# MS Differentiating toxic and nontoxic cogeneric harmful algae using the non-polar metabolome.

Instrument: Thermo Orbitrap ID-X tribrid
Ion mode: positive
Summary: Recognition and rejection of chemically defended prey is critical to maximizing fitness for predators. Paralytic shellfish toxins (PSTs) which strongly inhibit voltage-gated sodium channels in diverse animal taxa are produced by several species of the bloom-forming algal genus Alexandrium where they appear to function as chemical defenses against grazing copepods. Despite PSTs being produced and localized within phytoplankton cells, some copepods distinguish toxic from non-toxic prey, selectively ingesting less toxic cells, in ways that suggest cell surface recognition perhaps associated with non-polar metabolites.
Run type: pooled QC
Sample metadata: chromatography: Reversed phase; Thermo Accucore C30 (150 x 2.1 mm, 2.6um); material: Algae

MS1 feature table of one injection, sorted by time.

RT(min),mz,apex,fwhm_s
3.67,1203.844,1.5e6,3
3.67,768.578,1.1e6,4
3.67,726.531,9.5e5,4
3.67,547.403,7.9e5,3
3.67,1115.780,6.6e5,3
3.68,634.508,3.6e6,4
3.68,786.625,1.8e6,4
3.68,635.467,1.3e6,4
3.68,648.523,1.3e6,4
3.68,1291.909,5.8e5,3
3.68,740.604,7.3e5,4
3.68,411.431,7.0e5,4
3.69,692.567,1.1e6,4
3.69,956.631,9.2e5,4
3.69,1315.909,9.0e5,4
3.69,1227.844,8.8e5,3
3.69,692.525,7.0e5,4
3.69,669.449,6.9e5,4
3.70,659.467,1.5e6,4
3.70,940.687,9.0e5,7
3.70,641.457,7.9e5,4
3.70,640.588,5.9e5,4
3.71,1339.909,1.8e6,3
3.71,858.645,1.6e6,9
3.71,391.284,1.6e6,10
3.71,925.696,8.4e5,7
3.71,865.638,7.7e5,3
3.71,914.620,6.2e5,6
3.72,703.505,1.3e6,5
3.72,788.233,1.3e6,5
3.72,436.342,9.3e5,9
3.72,478.389,9.2e5,7
3.73,697.423,8.5e5,5
3.74,924.692,1.6e6,5
3.74,766.547,1.5e6,5
3.74,821.589,1.3e6,4
3.74,1149.654,1.3e6,5
3.74,812.544,1.1e6,4
3.75,798.588,3.4e6,8
3.75,771.502,7.8e5,4
3.76,1044.668,1.5e6,4
3.76,717.526,1.4e6,4
3.76,797.518,1.0e6,4
3.78,656.525,4.3e6,2
3.78,792.563,2.1e6,5
3.78,937.586,1.7e6,3
3.78,653.510,1.7e6,6
3.78,670.537,1.3e6,4
3.78,838.619,1.3e6,4
3.78,627.460,1.3e6,3
3.78,1243.909,1.2e6,2
3.78,924.692,8.6e5,2
3.78,650.536,5.9e5,3
3.78,700.235,5.6e5,3
3.79,611.467,2.2e6,3
3.79,842.651,1.1e6,3
3.79,593.457,9.7e5,3
3.79,636.520,8.8e5,3
3.79,907.558,8.5e5,4
3.79,712.573,6.4e5,3
3.79,788.604,6.2e5,3
3.79,838.559,6.0e5,4
3.80,1433.046,1.3e6,2
3.80,1075.639,9.4e5,2
3.80,622.504,6.8e5,4
3.80,576.462,3.2e6,6
3.80,881.610,2.7e6,4
3.80,834.564,8.3e5,3
3.80,640.494,6.2e5,5
3.81,564.619,6.8e5,3
3.82,687.534,9.5e5,3
3.82,812.598,7.2e5,7
3.82,200.276,7.0e5,6
3.83,1612.194,1.5e6,3
3.83,200.277,5.9e5,5
3.84,692.531,3.7e6,5
3.84,807.083,1.5e6,6
3.84,795.191,8.2e5,6
3.84,1850.647,7.7e5,8
3.84,813.193,5.9e5,6
3.85,794.202,1.6e6,6
3.85,1609.184,1.3e6,5
3.85,1501.171,1.2e6,3
3.86,1622.181,2.2e6,5
3.86,808.098,1.0e6,6
3.86,865.571,6.2e5,3
3.87,764.544,2.8e6,4
3.87,173.448,2.5e6,7
3.87,738.528,2.2e6,6
3.88,1481.069,2.7e6,3
3.88,173.449,2.3e6,4
3.88,602.478,1.2e6,8
3.88,1500.168,1.1e6,4
3.88,549.488,6.6e5,6
3.89,396.420,2.4e6,5
3.89,744.599,1.1e6,4
3.89,795.574,1.1e6,8
3.90,928.636,1.8e6,3
3.91,661.483,2.9e6,4
3.91,333.242,1.7e6,3
3.91,840.635,1.3e6,4
3.91,643.472,1.2e6,3
3.91,622.504,1.0e6,4
3.91,769.565,8.9e5,3
3.91,446.420,6.3e5,3
3.91,1343.940,1.8e6,3
3.91,726.531,1.5e6,4
3.91,745.502,1.1e6,4
3.91,782.593,8.9e5,4
3.91,834.220,6.9e5,4
3.92,690.509,3.1e6,4
3.92,573.488,1.9e6,4
3.92,768.578,1.9e6,3
3.92,588.499,1.5e6,4
3.92,1345.947,6.3e5,2
3.93,728.604,6.5e5,7
3.94,768.562,1.8e6,6
3.94,726.588,1.4e6,5
3.94,705.520,8.0e5,4
3.94,816.635,7.8e5,3
3.95,618.476,3.4e6,4
3.95,712.572,7.8e5,3
3.95,858.645,6.0e5,7
3.96,982.646,4.5e6,5
3.96,839.528,2.7e6,5
3.96,862.604,8.7e5,4
3.96,987.601,8.0e5,4
3.97,471.404,1.9e6,4
3.97,488.431,1.5e6,4
3.97,644.492,1.0e6,5
3.97,558.509,7.1e5,4
3.98,516.462,2.6e6,4
3.98,806.569,9.7e5,4
3.99,752.567,4.0e6,4
3.99,832.585,1.1e6,5
3.99,895.844,8.6e5,3
3.99,799.534,8.3e5,4
3.99,774.549,5.5e5,3
4.00,794.578,3.1e6,4
4.00,447.428,1.9e6,4
4.00,469.484,1.7e6,5
4.00,471.508,1.2e6,2
4.00,786.588,1.2e6,5
4.01,498.536,1.9e6,5
4.01,936.991,1.7e6,4
4.01,522.597,9.0e5,4
4.01,483.500,7.1e5,3
4.01,951.006,6.8e5,3
4.02,470.504,4.3e6,5
4.02,815.724,1.5e6,6
4.02,1007.873,1.2e6,4
4.02,1061.922,8.3e5,4
4.02,871.868,7.4e5,4
4.02,659.465,2.6e6,4
4.02,860.588,2.1e6,4
4.02,682.541,1.5e6,6
4.02,561.451,1.1e6,4
4.02,985.891,1.0e6,3
4.02,882.615,9.4e5,4
4.02,822.586,9.0e5,6
4.02,637.483,6.5e5,3
4.02,941.528,6.5e5,4
4.02,448.432,5.5e5,4
4.03,583.433,3.9e6,4
4.03,536.165,1.9e6,4
4.03,633.449,1.8e6,4
4.03,754.583,1.1e6,3
4.03,633.507,9.0e5,4
4.03,842.651,8.9e5,4
4.03,606.509,8.4e5,5
4.03,656.582,8.1e5,7
4.03,1143.878,7.3e5,3
4.03,632.493,7.0e5,5
4.03,575.504,5.5e5,4
4.03,660.520,5.5e5,2
4.04,744.562,2.4e6,4
4.04,656.525,8.3e5,4
4.04,749.518,7.6e5,4
4.04,808.651,7.5e5,4
4.04,913.586,7.3e5,5
4.05,1026.320,3.2e6,4
4.05,1025.300,7.5e5,4
4.06,675.534,1.4e6,4
4.06,658.508,1.3e6,5
4.06,852.635,1.1e6,4
4.06,760.557,1.0e6,7
4.06,631.491,1.0e6,9
4.09,752.604,1.9e6,4
4.09,1194.818,8.3e5,4
4.10,817.511,1.7e6,4
4.10,840.586,9.4e5,4
4.10,702.567,6.5e5,5
4.11,654.567,2.3e6,6
4.11,760.609,1.7e6,4
4.11,604.494,1.5e6,4
4.11,609.509,1.3e6,5
4.11,676.551,6.3e5,5
4.11,1111.938,5.6e5,3
4.11,448.451,5.6e5,4
4.12,626.536,2.2e6,5
4.12,687.498,2.0e6,4
4.12,674.536,1.6e6,4
4.12,696.614,7.9e5,7
4.12,648.520,7.1e5,7
4.12,570.488,6.6e5,6
4.12,924.693,6.0e5,7
4.12,589.502,5.5e5,6
4.13,1499.046,1.0e6,3
4.13,451.462,9.1e5,4
4.13,669.488,8.0e5,4
4.13,359.258,7.3e5,4
4.14,731.536,1.8e6,4
4.14,1395.971,1.2e6,4
4.14,725.454,6.0e5,5
4.14,794.578,2.5e6,4
4.14,780.562,2.1e6,4
4.14,588.499,1.3e6,5
4.14,708.556,1.3e6,4
4.14,752.544,7.6e5,4
4.14,706.504,5.5e5,2
4.15,838.571,4.5e6,4
4.15,658.541,1.4e6,4
4.15,949.568,1.1e6,4
4.15,632.516,9.8e5,4
4.16,814.619,4.2e6,4
4.16,712.583,6.4e5,6
4.16,613.483,5.8e5,4
4.17,778.547,9.7e5,4
4.18,790.538,1.6e6,4
4.18,800.528,1.2e6,4
4.19,689.508,1.0e6,6
4.20,930.645,1.7e6,4
4.20,958.677,1.4e6,4
4.20,1014.739,9.8e5,4
4.21,425.447,3.6e6,4
4.21,826.619,2.3e6,5
4.21,628.494,1.7e6,6
4.21,1000.724,1.6e6,4
4.21,512.551,1.4e6,4
4.21,764.625,7.2e5,4
4.22,602.478,1.1e6,6
4.22,526.567,7.9e5,4
4.23,766.583,3.0e6,4
4.23,635.465,1.8e6,7
4.23,764.544,1.4e6,5
4.23,788.565,6.0e5,4
4.24,862.251,1.2e6,7
4.24,659.544,7.6e5,4
4.25,631.513,4.7e6,5
4.25,576.499,8.8e5,4
4.25,518.478,6.6e5,3
4.26,609.449,2.4e6,5
4.26,802.619,1.7e6,4
4.26,714.588,1.7e6,4
4.26,784.630,1.4e6,4
4.26,1094.844,9.3e5,4
4.26,587.467,6.3e5,5
4.27,663.499,3.8e6,4
4.27,335.258,1.6e6,4
4.27,645.488,1.2e6,4
4.27,1271.940,1.1e6,5
4.27,798.609,8.9e5,5
4.27,638.608,7.6e5,4
4.27,625.551,6.2e5,4
4.28,775.533,4.4e6,4
4.28,1347.971,2.5e6,4
4.28,707.536,1.6e6,6
4.28,701.454,9.9e5,6
4.28,632.525,9.4e5,6
4.28,753.468,6.5e5,6
4.29,690.507,1.8e6,5
4.31,970.683,2.4e6,4
4.31,768.635,1.8e6,4
4.31,810.573,1.2e6,4
4.31,774.253,9.6e5,4
4.31,827.599,6.1e5,4
4.31,975.638,5.6e5,3
4.32,602.514,9.6e5,6
4.34,668.619,9.6e5,5
4.34,694.505,8.0e5,4
4.34,716.523,7.0e5,6
4.35,651.567,1.0e6,7
4.35,633.524,6.5e5,3
4.35,492.405,5.8e5,17
4.36,828.635,1.7e6,4
4.36,478.389,1.1e6,18
4.36,675.571,8.4e5,4
4.37,588.466,1.1e6,4
4.37,718.541,6.6e5,5
4.37,803.484,6.3e5,7
4.38,1448.003,2.4e6,4
4.38,935.553,2.3e6,4
4.38,706.541,2.3e6,4
4.38,695.504,1.3e6,5
4.38,800.619,1.2e6,4
4.38,562.483,7.3e5,5
4.38,786.603,6.8e5,4
4.38,173.448,6.6e5,3
4.38,534.452,6.3e5,10
4.39,713.514,3.7e6,4
4.39,757.552,3.5e6,5
4.39,385.274,3.0e6,5
4.39,1443.048,1.0e6,3
4.39,677.583,1.0e6,4
4.39,814.635,8.4e5,7
4.39,698.539,8.2e5,4
4.39,674.536,6.5e5,6
4.40,715.566,1.7e6,4
4.40,751.470,1.7e6,6
4.40,762.573,6.3e5,4
4.41,894.682,3.1e6,4
4.41,1002.739,1.4e6,4
4.41,1016.755,1.0e6,4
4.42,932.661,3.7e6,4
4.42,545.456,2.3e6,5
4.42,1297.956,1.8e6,4
4.42,592.650,1.4e6,4
4.42,614.481,1.1e6,4
4.42,965.600,1.1e6,5
4.42,371.316,9.4e5,33
4.42,1303.021,7.4e5,4
4.42,815.638,6.6e5,7
4.43,563.467,2.5e6,6
4.43,761.677,2.2e6,6
4.43,608.525,1.9e6,4
4.43,605.525,1.1e6,9
4.43,1325.003,9.9e5,4
4.43,960.692,9.8e5,5
4.43,677.619,9.7e5,4
4.43,335.258,5.8e5,6
4.43,691.635,5.6e5,4
4.44,569.435,1.9e6,4
4.44,635.572,1.0e6,4
4.44,392.288,5.8e5,19
4.45,594.509,5.5e5,4
4.46,1147.909,2.4e6,4
4.46,908.239,1.9e6,4
4.46,1180.021,1.2e6,4
4.46,1174.956,1.1e6,4
4.46,577.519,9.5e5,6
4.46,1072.699,6.2e5,4
4.47,733.645,1.0e6,4
4.47,749.533,6.7e5,4
4.48,603.535,2.1e6,5
4.48,1098.715,1.0e6,6
4.48,369.352,9.9e5,6
4.48,289.216,8.6e5,9
4.48,626.536,6.0e5,8
4.48,825.549,4.1e6,3
4.48,775.549,1.9e6,5
4.48,772.573,1.8e6,3
4.48,797.531,1.6e6,4
4.48,771.573,1.4e6,4
4.48,872.604,7.7e5,3
4.48,684.556,6.3e5,3
4.49,661.480,2.6e6,3
4.49,846.609,2.3e6,4
4.49,814.620,1.4e6,3
4.49,606.509,1.3e6,3
4.49,851.565,9.5e5,3
4.49,912.635,7.2e5,3
4.49,896.640,5.6e5,4
4.50,1197.925,8.7e5,4
4.50,592.494,8.0e5,4
4.50,694.541,6.0e5,4
4.50,597.449,5.7e5,3
4.51,609.449,4.4e6,4
4.51,668.525,1.2e6,6
4.51,1224.972,7.3e5,3
4.52,1221.924,2.2e6,4
4.52,651.439,2.0e6,6
4.52,640.530,6.4e5,4
4.53,311.237,1.1e6,4
4.53,313.274,8.3e5,5
4.53,569.457,6.5e5,4
4.53,687.496,6.0e5,4
4.54,682.541,3.7e6,4
4.54,595.472,3.3e6,4
4.54,850.617,3.0e6,5
4.54,173.449,7.6e5,4
4.54,1242.985,7.4e5,4
4.54,926.266,6.0e5,5
4.54,703.452,5.6e5,7
4.55,285.242,4.6e6,5
4.55,720.562,3.5e6,4
4.55,750.586,1.7e6,5
4.55,631.540,1.2e6,5
4.55,568.494,1.1e6,5
4.55,1364.064,8.1e5,3
4.56,1100.339,2.8e6,6
4.56,587.467,7.0e5,6
4.56,725.518,6.7e5,5
4.56,1363.061,6.0e5,4
4.57,848.588,7.7e5,3
4.58,756.599,1.2e6,5
4.58,596.476,1.0e6,2
4.59,424.451,4.1e6,6
4.59,1099.318,6.0e5,6
4.60,736.609,2.6e6,4
4.61,774.609,1.2e6,4
